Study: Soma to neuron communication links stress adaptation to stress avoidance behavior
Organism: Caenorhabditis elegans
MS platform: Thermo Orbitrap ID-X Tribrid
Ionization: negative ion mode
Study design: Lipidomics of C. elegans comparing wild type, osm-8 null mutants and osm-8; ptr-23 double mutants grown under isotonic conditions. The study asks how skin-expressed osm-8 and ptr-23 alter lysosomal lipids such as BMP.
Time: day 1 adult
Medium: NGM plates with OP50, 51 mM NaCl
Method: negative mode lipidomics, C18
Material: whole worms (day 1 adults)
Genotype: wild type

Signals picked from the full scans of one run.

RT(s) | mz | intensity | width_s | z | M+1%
1053 | 730.574 | 2.8e5 | 9 | 1 | 50
1053 | 730.547 | 1.7e5 | 6 | - | -
1053 | 289.031 | 4.6e4 | 17 | - | -
1054 | 672.570 | 4.0e5 | 8 | 1 | 47
1054 | 796.575 | 3.4e5 | 8 | 1 | 46
1054 | 778.617 | 1.8e5 | 6 | - | -
1054 | 758.629 | 1.8e5 | 6 | - | -
1054 | 311.223 | 1.1e5 | 204 | - | -
1054 | 787.376 | 9.3e4 | 8 | 1 | 61
1054 | 1003.729 | 8.6e4 | 8 | - | -
1054 | 682.526 | 7.1e4 | 9 | - | -
1054 | 751.592 | 5.5e4 | 12 | - | -
1056 | 787.632 | 1.1e5 | 6 | - | -
1056 | 908.596 | 8.1e4 | 12 | - | -
1056 | 281.139 | 6.8e4 | 56 | - | -
1056 | 415.270 | 5.1e4 | 21 | - | -
1056 | 708.615 | 4.8e4 | 11 | - | -
1058 | 888.669 | 2.7e5 | 9 | 1 | 71
1058 | 705.567 | 1.5e5 | 9 | 1 | 47
1058 | 339.145 | 6.3e4 | 145 | - | -
1058 | 594.581 | 5.3e4 | 6 | - | -
1059 | 754.565 | 1.4e5 | 6 | - | -
1059 | 630.559 | 1.2e5 | 6 | - | -
1059 | 848.617 | 1.2e5 | 6 | - | -
1061 | 873.706 | 3.7e5 | 8 | - | -
1061 | 704.596 | 2.6e5 | 6 | - | -
1061 | 856.688 | 2.0e5 | 8 | - | -
1061 | 828.601 | 1.9e5 | 6 | 1 | 55
1061 | 722.630 | 1.1e5 | 21 | - | -
1061 | 688.560 | 1.0e5 | 6 | - | -
1061 | 692.619 | 7.9e4 | 6 | - | -
1061 | 355.249 | 4.8e4 | 26 | - | -
1062 | 687.588 | 3.6e5 | 6 | 1 | 53
1062 | 624.593 | 3.5e5 | 6 | 1 | 40
1062 | 838.593 | 2.7e5 | 8 | 1 | 49
1062 | 868.604 | 2.4e5 | 8 | - | -
1062 | 826.676 | 2.0e5 | 8 | - | -
1062 | 784.575 | 9.1e4 | 6 | - | -
1062 | 515.286 | 5.5e4 | 24 | - | -
1064 | 824.617 | 3.9e5 | 8 | 1 | 37
1064 | 732.589 | 1.5e5 | 6 | 1 | 40
1064 | 766.618 | 7.0e4 | 11 | - | -
1064 | 427.233 | 5.2e4 | 30 | - | -
1065 | 890.853 | 2.5e5 | 6 | 1 | 63
1065 | 766.655 | 2.4e5 | 8 | 1 | 54
1065 | 756.543 | 2.3e5 | 8 | - | -
1065 | 429.249 | 9.1e4 | 38 | - | -
1065 | 371.244 | 6.5e4 | 55 | - | -
1065 | 290.969 | 4.4e4 | 21 | - | -
1067 | 861.705 | 3.9e5 | 8 | 1 | 45
1067 | 649.589 | 3.1e5 | 8 | 1 | 48
1067 | 1336.222 | 3.1e5 | 5 | - | -
1067 | 904.719 | 3.0e5 | 9 | - | -
1067 | 752.640 | 3.0e5 | 8 | 1 | 45
1067 | 313.078 | 2.6e5 | 6 | - | -
1067 | 786.553 | 2.6e5 | 8 | 1 | 61
1067 | 796.666 | 2.3e5 | 6 | 1 | 41
1067 | 712.609 | 2.1e5 | 6 | - | -
1067 | 804.448 | 1.8e5 | 5 | - | -
1067 | 740.641 | 1.5e5 | 9 | - | -
1067 | 724.609 | 1.4e5 | 6 | - | -
1067 | 725.605 | 1.4e5 | 6 | - | -
1067 | 695.594 | 1.2e5 | 6 | - | -
1067 | 764.640 | 1.2e5 | 6 | - | -
1067 | 726.625 | 1.1e5 | 6 | - | -
1067 | 794.650 | 1.1e5 | 6 | - | -
1067 | 892.832 | 1.1e5 | 6 | - | -
1067 | 862.822 | 1.1e5 | 6 | - | -
1067 | 770.650 | 1.0e5 | 9 | - | -
1067 | 838.676 | 9.9e4 | 8 | - | -
1067 | 734.627 | 9.7e4 | 11 | - | -
1067 | 397.186 | 9.4e4 | 33 | - | -
1067 | 852.692 | 8.8e4 | 8 | - | -
1067 | 311.150 | 8.3e4 | 88 | - | -
1067 | 537.346 | 7.6e4 | 56 | - | -
1067 | 728.560 | 6.5e4 | 38 | - | -
1067 | 519.245 | 6.2e4 | 55 | - | -
1067 | 808.666 | 5.6e4 | 6 | - | -
1068 | 316.148 | 5.8e4 | 46 | - | -
1068 | 435.187 | 5.2e4 | 32 | - | -
1068 | 896.718 | 5.0e4 | 8 | - | -
1070 | 755.581 | 5.0e4 | 8 | - | -
1071 | 755.640 | 2.0e5 | 6 | 1 | 59
1071 | 714.625 | 1.8e5 | 6 | - | -
1071 | 471.223 | 6.8e4 | 56 | - | -
1071 | 549.291 | 5.7e4 | 26 | - | -
1071 | 429.176 | 5.6e4 | 21 | - | -
1073 | 814.677 | 3.4e5 | 6 | 1 | 68
1073 | 818.579 | 2.3e5 | 6 | - | -
1073 | 744.635 | 1.7e5 | 6 | - | -
1073 | 696.541 | 1.0e5 | 8 | - | -
1073 | 521.260 | 5.9e4 | 76 | - | -
1073 | 448.227 | 5.3e4 | 20 | - | -
1073 | 397.332 | 4.7e4 | 55 | - | -
1073 | 355.212 | 4.6e4 | 23 | - | -
1074 | 968.701 | 3.4e5 | 6 | 1 | 66
1074 | 889.672 | 2.5e5 | 6 | 1 | 53
1074 | 667.551 | 2.4e5 | 9 | - | -
1074 | 862.653 | 1.5e5 | 6 | - | -
1074 | 869.607 | 1.2e5 | 6 | - | -
1074 | 840.608 | 1.1e5 | 8 | 1 | 53
1074 | 447.187 | 4.6e4 | 18 | - | -
1076 | 687.556 | 2.8e5 | 6 | - | -
1076 | 620.562 | 1.2e5 | 6 | - | -
1076 | 732.591 | 7.9e4 | 6 | - | -
1076 | 256.200 | 6.0e4 | 174 | - | -
1076 | 926.722 | 4.6e4 | 6 | - | -
1077 | 985.718 | 2.1e5 | 9 | 1 | 55
1077 | 876.668 | 7.9e4 | 8 | - | -
1077 | 383.280 | 5.9e4 | 26 | - | -
1077 | 314.010 | 5.0e4 | 9 | - | -
1077 | 965.735 | 4.6e4 | 8 | - | -
1079 | 812.617 | 2.7e5 | 8 | 1 | 53
1079 | 902.685 | 1.7e5 | 11 | 1 | 59
1079 | 719.582 | 9.6e4 | 11 | 1 | 55
1079 | 260.122 | 8.7e4 | 160 | - | -
1079 | 906.692 | 7.6e4 | 6 | - | -
1079 | 309.171 | 5.7e4 | 23 | - | -
1079 | 289.093 | 4.6e4 | 6 | - | -
1079 | 355.249 | 4.5e4 | 21 | - | -
1080 | 858.702 | 2.5e5 | 6 | 1 | 64
1080 | 437.436 | 1.6e5 | 8 | - | -
1080 | 1000.727 | 1.6e5 | 6 | 1 | 61
1080 | 579.572 | 1.3e5 | 6 | - | -
1080 | 774.601 | 1.2e5 | 8 | 1 | 62
1080 | 454.193 | 5.0e4 | 15 | - | -
1080 | 498.219 | 4.4e4 | 15 | - | -
1082 | 743.582 | 1.5e5 | 6 | - | -
1082 | 787.376 | 6.3e4 | 12 | - | -
1082 | 283.256 | 5.5e4 | 9 | - | -
1082 | 274.138 | 5.0e4 | 20 | - | -
1085 | 935.742 | 1.9e5 | 9 | 1 | 69
1085 | 683.594 | 1.9e5 | 5 | - | -
1085 | 978.751 | 9.6e4 | 8 | 1 | 72
1085 | 413.254 | 5.6e4 | 20 | - | -
1085 | 455.337 | 5.1e4 | 11 | - | -
1085 | 757.964 | 5.0e4 | 15 | - | -
1085 | 455.228 | 4.8e4 | 24 | - | -
1085 | 283.028 | 4.7e4 | 12 | - | -
1085 | 451.452 | 4.7e4 | 15 | - | -
1085 | 462.242 | 4.6e4 | 15 | - | -
1085 | 341.124 | 4.4e4 | 128 | - | -
1087 | 764.601 | 3.5e5 | 6 | - | -
1087 | 707.582 | 2.1e5 | 9 | 1 | 48
1087 | 796.667 | 1.8e5 | 6 | - | -
1087 | 395.192 | 7.4e4 | 101 | - | -
1087 | 387.239 | 6.0e4 | 27 | - | -
1087 | 335.171 | 5.6e4 | 154 | - | -
1087 | 952.736 | 5.4e4 | 18 | - | -
1087 | 403.270 | 5.2e4 | 18 | - | -
1087 | 473.202 | 4.6e4 | 21 | - | -
1088 | 337.236 | 9.9e4 | 49 | - | -
1088 | 505.229 | 5.2e4 | 18 | - | -
1088 | 413.290 | 4.9e4 | 18 | - | -
1088 | 369.283 | 4.6e4 | 20 | - | -
1090 | 730.635 | 3.8e5 | 6 | - | -
1090 | 269.103 | 8.6e4 | 183 | - | -
1090 | 253.108 | 8.6e4 | 174 | - | -
1090 | 940.737 | 6.2e4 | 23 | - | -
1090 | 515.286 | 5.3e4 | 23 | - | -
1090 | 485.239 | 5.2e4 | 55 | - | -
1090 | 270.252 | 5.2e4 | 23 | - | -
1090 | 272.122 | 4.6e4 | 20 | - | -
1091 | 736.646 | 4.0e5 | 6 | 1 | 46
1091 | 644.575 | 4.0e5 | 6 | - | -
1091 | 745.631 | 3.5e5 | 6 | - | -
1091 | 683.637 | 3.5e5 | 8 | - | -
1091 | 882.620 | 2.5e5 | 8 | 1 | 44
1091 | 517.301 | 7.7e4 | 34 | - | -
1091 | 719.465 | 5.6e4 | 46 | - | -
1091 | 271.082 | 5.0e4 | 55 | - | -
1093 | 770.606 | 2.0e5 | 8 | 1 | 56
1093 | 383.207 | 4.8e4 | 27 | - | -
1094 | 507.244 | 5.2e4 | 58 | - | -
1096 | 906.848 | 4.0e5 | 8 | 1 | 84
1096 | 917.731 | 4.0e5 | 8 | 1 | 60
1096 | 407.192 | 1.7e5 | 151 | - | -
1096 | 838.676 | 1.6e5 | 6 | - | -
1096 | 875.720 | 1.0e5 | 9 | - | -
1096 | 315.109 | 8.4e4 | 75 | - | -
1096 | 327.218 | 8.2e4 | 116 | - | -
1096 | 547.312 | 7.6e4 | 46 | - | -
1096 | 341.269 | 6.6e4 | 31 | - | -
1096 | 515.250 | 6.2e4 | 96 | - | -
1096 | 450.198 | 6.1e4 | 21 | - | -
1096 | 399.275 | 5.4e4 | 50 | - | -
1097 | 620.596 | 4.0e5 | 6 | - | -
1097 | 714.653 | 4.0e5 | 5 | - | -
1097 | 621.600 | 3.4e5 | 6 | - | -
1097 | 738.624 | 3.1e5 | 6 | - | -
1097 | 780.581 | 3.0e5 | 8 | - | -
1097 | 693.614 | 2.9e5 | 6 | - | -
1097 | 1338.201 | 2.7e5 | 6 | 1 | 57
1097 | 739.620 | 2.7e5 | 8 | - | -
1097 | 740.641 | 2.4e5 | 9 | 1 | 46
1097 | 874.634 | 2.3e5 | 8 | - | -
1097 | 754.656 | 1.7e5 | 6 | - | -
1097 | 819.568 | 1.5e5 | 6 | - | -
1097 | 866.707 | 1.3e5 | 6 | - | -
1097 | 762.623 | 1.3e5 | 6 | - | -
1097 | 808.666 | 1.2e5 | 6 | - | -
1097 | 859.688 | 1.0e5 | 6 | - | -
1097 | 768.672 | 8.1e4 | 17 | - | -
1097 | 301.217 | 8.1e4 | 85 | - | -
1097 | 451.218 | 7.8e4 | 70 | - | -
1097 | 575.271 | 7.2e4 | 14 | - | -
1097 | 431.265 | 5.7e4 | 35 | - | -
1097 | 487.218 | 5.5e4 | 76 | - | -
1097 | 441.322 | 4.9e4 | 59 | - | -
1099 | 435.260 | 5.8e4 | 76 | - | -
1099 | 575.307 | 5.4e4 | 61 | - | -
1100 | 758.578 | 7.3e4 | 15 | - | -
1100 | 272.122 | 4.6e4 | 149 | - | -
1100 | 591.339 | 4.5e4 | 14 | - | -
1102 | 804.672 | 2.7e5 | 6 | - | -
1102 | 982.716 | 2.4e5 | 6 | - | -
1102 | 840.691 | 2.3e5 | 6 | - | -
1102 | 903.688 | 1.3e5 | 6 | - | -
1102 | 317.197 | 8.5e4 | 154 | - | -
1102 | 333.192 | 8.2e4 | 113 | - | -
1102 | 728.559 | 5.1e4 | 43 | - | -
1103 | 887.721 | 2.9e5 | 9 | 1 | 56
1103 | 689.572 | 2.9e5 | 5 | - | -
1103 | 772.622 | 8.2e4 | 9 | - | -
1103 | 325.202 | 5.7e4 | 111 | - | -
1103 | 403.270 | 4.8e4 | 41 | - | -
1105 | 826.632 | 2.4e5 | 8 | 1 | 48
1105 | 708.614 | 2.0e5 | 6 | - | -
1106 | 932.740 | 3.9e5 | 6 | 1 | 56
1106 | 1016.768 | 9.8e4 | 12 | - | -
1106 | 758.470 | 9.5e4 | 15 | 2 | 97
1108 | 966.752 | 1.6e5 | 12 | 1 | 53
1108 | 788.617 | 1.1e5 | 6 | 1 | 43
1108 | 285.098 | 5.6e4 | 20 | - | -
1109 | 992.767 | 7.2e4 | 17 | 1 | 65
1111 | 771.478 | 4.0e5 | 11 | 2 | 87
1111 | 341.197 | 7.8e4 | 113 | - | -
1111 | 1004.767 | 7.1e4 | 9 | - | -
1111 | 399.238 | 6.4e4 | 119 | - | -
1111 | 383.171 | 5.3e4 | 23 | - | -
1111 | 299.223 | 5.3e4 | 139 | - | -
1111 | 419.265 | 5.1e4 | 107 | - | -
1111 | 346.159 | 5.0e4 | 75 | - | -
1111 | 274.138 | 4.8e4 | 20 | - | -
1111 | 273.171 | 4.8e4 | 18 | - | -
1111 | 515.286 | 4.6e4 | 117 | - | -
1111 | 427.233 | 4.4e4 | 116 | - | -
1113 | 325.166 | 1.3e5 | 20 | - | -
1113 | 949.758 | 1.1e5 | 8 | 1 | 52
1113 | 461.203 | 8.3e4 | 107 | - | -
1113 | 465.467 | 7.8e4 | 17 | - | -
1113 | 383.280 | 7.5e4 | 140 | - | -
1113 | 349.150 | 7.4e4 | 157 | - | -
1113 | 261.098 | 7.3e4 | 197 | - | -
1113 | 481.229 | 6.5e4 | 67 | - | -
1113 | 503.249 | 6.5e4 | 47 | - | -
1113 | 329.197 | 5.9e4 | 128 | - | -
1113 | 397.223 | 5.5e4 | 37 | - | -
1113 | 387.238 | 5.2e4 | 134 | - | -
1113 | 436.182 | 5.1e4 | 44 | - | -
1113 | 413.291 | 4.8e4 | 93 | - | -
1113 | 501.307 | 4.8e4 | 113 | - | -
1113 | 452.177 | 4.6e4 | 44 | - | -
1113 | 468.282 | 4.6e4 | 20 | - | -
1113 | 425.327 | 4.5e4 | 120 | - | -
1113 | 453.234 | 4.5e4 | 35 | - | -
1114 | 697.609 | 4.0e5 | 6 | - | -
1114 | 876.648 | 2.6e5 | 6 | 1 | 51
1114 | 702.597 | 2.4e5 | 6 | - | -
1114 | 369.301 | 1.1e5 | 164 | - | -
1114 | 381.337 | 9.2e4 | 46 | - | -
1114 | 329.233 | 7.3e4 | 171 | - | -
1114 | 1017.771 | 7.1e4 | 12 | - | -
1114 | 385.314 | 7.1e4 | 46 | - | -
1114 | 503.286 | 6.7e4 | 108 | - | -
1114 | 297.207 | 6.0e4 | 129 | - | -
1114 | 375.238 | 5.7e4 | 93 | - | -
1114 | 432.232 | 5.4e4 | 32 | - | -
1114 | 399.166 | 5.4e4 | 84 | - | -
1114 | 529.302 | 5.2e4 | 58 | - | -
1114 | 355.139 | 4.8e4 | 111 | - | -
1114 | 405.249 | 4.6e4 | 14 | - | -
1114 | 463.255 | 4.5e4 | 81 | - | -
1116 | 473.284 | 8.8e4 | 47 | - | -
1116 | 677.572 | 5.7e4 | 12 | - | -
1116 | 295.228 | 4.7e4 | 17 | - | -
1117 | 914.729 | 3.0e5 | 6 | 1 | 66
1117 | 341.233 | 7.5e4 | 147 | - | -
1117 | 359.134 | 5.3e4 | 46 | - | -
1119 | 313.078 | 3.7e5 | 6 | - | -
1119 | 782.596 | 2.3e5 | 5 | - | -
1119 | 759.646 | 2.2e5 | 6 | - | -
1119 | 980.767 | 2.2e5 | 9 | 1 | 62
1119 | 297.047 | 1.5e5 | 6 | - | -
1120 | 715.620 | 2.6e5 | 8 | - | -
1120 | 954.751 | 1.5e5 | 8 | 1 | 63
1120 | 901.737 | 1.3e5 | 8 | - | -
1120 | 782.687 | 5.2e4 | 15 | - | -
1120 | 334.159 | 5.1e4 | 122 | - | -
1120 | 766.481 | 4.6e4 | 9 | - | -
1122 | 652.624 | 3.4e5 | 6 | 1 | 48
1122 | 765.478 | 5.9e4 | 11 | - | -
1122 | 501.234 | 4.5e4 | 41 | - | -
1123 | 888.651 | 1.7e5 | 5 | - | -
1123 | 824.697 | 1.3e5 | 9 | - | -
1123 | 501.270 | 7.3e4 | 169 | - | -
1123 | 281.139 | 5.4e4 | 132 | - | -
1123 | 454.193 | 4.6e4 | 18 | - | -
1123 | 549.291 | 4.6e4 | 111 | - | -
1125 | 776.638 | 3.1e5 | 6 | 1 | 48
1125 | 703.601 | 2.8e5 | 6 | - | -
1125 | 748.606 | 2.7e5 | 6 | 1 | 30
1125 | 680.619 | 2.5e5 | 6 | 1 | 41
1125 | 814.584 | 2.3e5 | 6 | - | -
1125 | 810.682 | 1.7e5 | 11 | - | -
1125 | 740.641 | 1.5e5 | 6 | - | -
1125 | 948.895 | 1.4e5 | 6 | - | -
1125 | 918.885 | 8.9e4 | 6 | - | -
1125 | 889.737 | 8.3e4 | 6 | - | -
1125 | 489.234 | 8.2e4 | 111 | - | -
1125 | 347.134 | 7.8e4 | 136 | - | -
1125 | 493.229 | 7.6e4 | 157 | - | -
1125 | 299.006 | 7.4e4 | 133 | - | -
1125 | 357.228 | 7.2e4 | 173 | - | -
1125 | 719.465 | 6.1e4 | 91 | - | -
1125 | 289.030 | 5.7e4 | 63 | - | -
1125 | 332.143 | 5.4e4 | 101 | - | -
1125 | 435.260 | 4.9e4 | 53 | - | -
1125 | 397.332 | 4.5e4 | 94 | - | -
1125 | 297.097 | 4.5e4 | 20 | - | -
1126 | 814.632 | 3.4e5 | 9 | 1 | 81
1126 | 1493.948 | 7.7e4 | 15 | 1 | 88
1126 | 896.636 | 7.6e4 | 12 | - | -
1126 | 267.160 | 6.2e4 | 81 | - | -
1126 | 471.223 | 5.8e4 | 99 | - | -
1126 | 390.185 | 5.7e4 | 96 | - | -
1126 | 353.269 | 5.6e4 | 139 | - | -
1126 | 413.327 | 5.2e4 | 6 | - | -
1126 | 343.249 | 5.1e4 | 113 | - | -
1126 | 369.997 | 5.0e4 | 23 | - | -
1126 | 462.242 | 5.0e4 | 15 | - | -
1126 | 383.244 | 4.5e4 | 126 | - | -
1126 | 289.093 | 4.3e4 | 107 | - | -
1128 | 651.557 | 3.3e5 | 5 | - | -
1128 | 818.687 | 2.4e5 | 6 | - | -
1128 | 810.643 | 1.9e5 | 6 | - | -
1128 | 759.478 | 1.8e5 | 11 | 2 | 84
1128 | 721.598 | 1.3e5 | 12 | 1 | 58
1128 | 890.663 | 7.6e4 | 12 | - | -
1128 | 852.647 | 5.7e4 | 14 | - | -
1128 | 367.285 | 5.5e4 | 117 | - | -
1128 | 316.148 | 5.4e4 | 55 | - | -
1129 | 1028.767 | 3.7e5 | 8 | 1 | 71
1129 | 1006.783 | 8.5e4 | 17 | 1 | 67
1129 | 427.306 | 5.2e4 | 81 | - | -
1131 | 946.756 | 2.6e5 | 5 | 1 | 69
1131 | 1002.751 | 1.8e5 | 11 | 1 | 74
1131 | 695.583 | 1.8e5 | 9 | 1 | 51
1131 | 840.648 | 8.6e4 | 11 | - | -
1131 | 722.630 | 5.9e4 | 17 | - | -
1132 | 968.766 | 1.3e5 | 8 | 1 | 67
1132 | 988.773 | 5.8e4 | 11 | - | -
1135 | 1030.779 | 1.3e5 | 11 | 1 | 75
1135 | 945.739 | 5.5e4 | 23 | - | -
1138 | 714.617 | 3.4e5 | 6 | - | -
1138 | 313.078 | 3.3e5 | 8 | - | -
1138 | 297.047 | 1.2e5 | 8 | - | -
1140 | 457.280 | 4.7e4 | 122 | - | -
1141 | 665.572 | 3.4e5 | 8 | - | -
1141 | 828.648 | 2.0e5 | 9 | 1 | 49
1141 | 457.208 | 5.7e4 | 43 | - | -
1141 | 339.181 | 4.7e4 | 17 | - | -
1143 | 1016.767 | 3.9e5 | 6 | 1 | 69
1143 | 630.583 | 9.8e4 | 8 | - | -
1143 | 295.228 | 5.2e4 | 96 | - | -
1143 | 776.615 | 5.1e4 | 24 | - | -
1144 | 655.588 | 3.8e5 | 6 | - | -
1144 | 672.606 | 3.3e5 | 6 | - | -
1144 | 636.627 | 2.6e5 | 6 | - | -
1144 | 758.666 | 2.0e5 | 6 | - | -
1144 | 796.612 | 1.5e5 | 6 | - | -
1144 | 778.653 | 1.4e5 | 6 | - | -
1144 | 709.599 | 1.1e5 | 8 | 1 | 40
1144 | 682.635 | 9.7e4 | 6 | - | -
1144 | 1004.766 | 9.1e4 | 12 | 1 | 69
1144 | 387.026 | 8.7e4 | 65 | - | -
1144 | 966.750 | 7.5e4 | 5 | 1 | 87
1144 | 766.987 | 6.8e4 | 9 | - | -
1144 | 325.311 | 5.3e4 | 105 | - | -
1144 | 429.176 | 4.4e4 | 78 | - | -
1144 | 300.153 | 4.4e4 | 120 | - | -
1146 | 922.400 | 3.7e5 | 8 | 1 | 68
1146 | 884.454 | 3.4e5 | 6 | 1 | 55
1146 | 811.702 | 2.5e5 | 6 | - | -
1146 | 994.782 | 2.0e5 | 12 | 1 | 64
1146 | 1495.964 | 1.1e5 | 14 | 1 | 80
1146 | 959.754 | 1.1e5 | 18 | 1 | 74
1146 | 666.640 | 8.0e4 | 6 | - | -
1146 | 747.478 | 4.7e4 | 8 | 2 | 83
1147 | 933.739 | 5.4e4 | 21 | 1 | 90
